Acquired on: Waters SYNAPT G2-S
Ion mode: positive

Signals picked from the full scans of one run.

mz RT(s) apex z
594.3508 475 1.5e3 -
100.5103 475 8.1e2 -
333.1665 475 7.4e2 -
401.2290 478 1.0e3 -
102.9547 478 8.7e2 -
243.8836 483 7.9e2 -
432.9262 487 1.7e3 -
217.1042 487 1.5e3 -
345.2018 487 1.5e3 -
667.3914 487 1.3e3 -
613.3667 495 1.7e3 -
124.0870 495 1.5e3 -
755.4902 661 1.6e3 -
692.9484 665 1.7e3 -
780.8972 665 1.2e3 -
752.0789 668 1.6e3 -
695.4323 668 1.5e3 -
724.0631 668 1.5e3 -
685.0899 668 1.5e3 -
738.8779 668 1.4e3 -
774.4950 673 1.6e3 -
817.5180 673 1.3e3 -
761.6858 677 1.7e3 -
705.7783 677 1.6e3 -
696.2693 677 1.5e3 -
662.9220 681 1.6e3 -
754.6848 681 1.6e3 -
780.4899 681 1.5e3 -
771.4759 681 1.5e3 -
717.6469 681 1.4e3 -
776.2871 681 1.4e3 -
724.2733 681 1.4e3 -
655.5732 681 1.4e3 -
812.5298 681 1.0e3 -
725.9493 681 1.0e3 -
742.3077 685 1.7e3 -
695.4434 685 1.6e3 -
733.4631 685 1.5e3 -
755.0837 685 1.5e3 -
785.0904 685 1.2e3 -
760.5029 685 1.1e3 -
693.4350 690 1.6e3 -
779.4828 690 1.5e3 -
843.5321 690 1.5e3 -
784.4975 690 1.5e3 -
728.4451 690 1.4e3 -
680.4417 690 1.3e3 -
724.4681 690 1.3e3 -
779.2813 690 1.2e3 -
747.9671 690 1.1e3 -
801.5111 693 1.7e3 -
780.5115 693 1.7e3 -
814.5090 693 1.6e3 -
752.9676 697 1.2e3 -
685.4473 697 1.2e3 -
716.4647 702 1.1e3 -
744.4838 705 1.4e3 -
721.4552 705 1.3e3 -
720.4492 710 1.7e3 -
732.4756 710 1.6e3 -
758.4921 710 1.2e3 -
770.4907 710 1.2e3 -
701.9431 710 1.1e3 -
817.3159 710 7.4e2 -
748.4818 714 1.5e3 -
649.4150 714 1.2e3 -
709.4627 714 1.1e3 -
710.6487 714 1.1e3 -
800.5194 714 1.0e3 -
652.4150 714 9.1e2 -
753.4956 714 7.6e2 -
820.5094 719 1.5e3 -
773.5047 719 1.4e3 -
753.2952 719 1.3e3 -
725.2926 719 1.3e3 -
762.4940 719 1.1e3 -
675.4297 719 1.1e3 -
782.5073 719 9.7e2 -
122.9246 719 9.7e2 -
805.5524 719 8.9e2 -
762.4752 719 7.7e2 -
777.4913 722 1.1e3 -
669.4196 722 1.0e3 -
797.5234 722 1.0e3 -
786.4997 722 9.4e2 -
790.4954 726 1.2e3 -
693.4456 726 1.2e3 -
793.4908 726 9.2e2 -
742.4705 726 8.2e2 -
697.4338 730 1.5e3 -
824.5246 730 1.3e3 -
681.4512 730 1.3e3 -
752.8717 730 9.0e2 -
137.1074 730 8.3e2 -
106.9507 730 7.7e2 -
654.4070 734 1.2e3 -
845.5408 734 9.5e2 -
777.3118 734 8.7e2 -
171.0996 734 8.4e2 -
820.5294 734 7.0e2 -
703.4565 734 6.7e2 -
171.1493 739 1.4e3 -
739.4681 739 1.3e3 -
719.5045 739 1.3e3 -
258.8989 739 1.0e3 -
826.5278 742 1.6e3 -
446.8863 742 5.7e2 -
158.9641 747 1.1e3 -
378.8981 747 8.1e2 -
814.5335 751 9.4e2 -
242.9250 754 1.4e3 -
261.1092 754 1.1e3 -
273.0937 754 9.1e2 -
781.4985 759 1.2e3 -
123.0918 759 1.1e3 -
767.4743 759 8.8e2 -
111.0921 759 7.2e2 -
158.0963 759 5.9e2 -
814.5218 762 1.2e3 -
743.4568 762 9.4e2 -
187.1263 762 8.9e2 -
788.5105 762 7.5e2 -
702.4540 762 7.1e2 -
800.5256 762 6.2e2 -
714.6547 762 5.9e2 -
763.5101 762 5.1e2 -
752.4884 767 1.0e3 -
823.5210 767 8.9e2 -
766.4797 767 8.9e2 -
792.5452 767 7.3e2 -
812.5294 767 6.7e2 -
764.5050 771 7.5e2 -
709.4333 771 6.5e2 -
109.0764 771 5.7e2 -
805.5325 775 1.4e3 -
797.5035 775 9.1e2 1
795.5167 779 1.5e3 -
730.5357 779 8.1e2 -
782.5021 779 6.0e2 -
138.1024 787 8.5e2 -
179.0635 796 1.1e3 -
141.9355 812 1.6e3 -
127.9795 817 1.5e3 -
242.8826 817 9.5e2 -
154.9904 817 6.8e2 -
363.7881 820 4.8e2 -
130.0082 820 4.1e2 -
293.8545 828 1.3e3 -
138.9633 828 6.8e2 -
248.8576 828 6.6e2 -
297.8314 828 4.7e2 -
282.2202 828 3.8e2 -
125.9560 828 1.9e2 -
217.8593 833 1.7e3 -
201.8869 833 1.1e3 -
149.9548 833 1.0e3 -
136.4624 833 8.2e2 -
173.8699 833 7.6e2 -
131.9736 833 7.2e2 -
392.8127 833 7.1e2 -
145.9299 833 6.1e2 -
143.9695 833 4.5e2 -
240.8909 833 4.3e2 -
127.4570 833 3.7e2 -
104.0090 833 3.7e2 -
238.8925 833 3.4e2 -
217.8912 833 3.0e2 -
252.8708 833 2.9e2 -
111.4605 833 2.3e2 -
239.9034 833 2.0e2 -
269.9125 837 1.7e3 -
135.9924 837 1.7e3 -
295.8356 837 9.9e2 -
192.9301 837 8.3e2 -
240.3912 837 7.8e2 -
278.3405 837 6.2e2 -
110.9608 837 5.6e2 -
219.9353 837 5.0e2 -
104.9586 837 4.4e2 -
396.7889 837 4.3e2 -
223.8710 837 4.2e2 -
309.8540 837 4.0e2 -
180.4243 837 3.7e2 -
298.8527 837 3.5e2 -
210.9102 837 3.4e2 -
159.9646 837 3.3e2 -
201.9067 837 3.1e2 -
231.9595 837 2.8e2 -
286.8639 837 2.8e2 -
369.8255 837 1.9e2 -
210.4085 840 6.7e2 -
263.8691 840 6.2e2 -
127.9745 840 6.2e2 -
151.9440 840 5.6e2 -
379.7844 840 4.8e2 -
187.4054 840 4.5e2 -
131.9677 840 3.6e2 -
140.9889 840 3.4e2 -
293.8390 840 3.3e2 -
225.8563 840 3.2e2 -
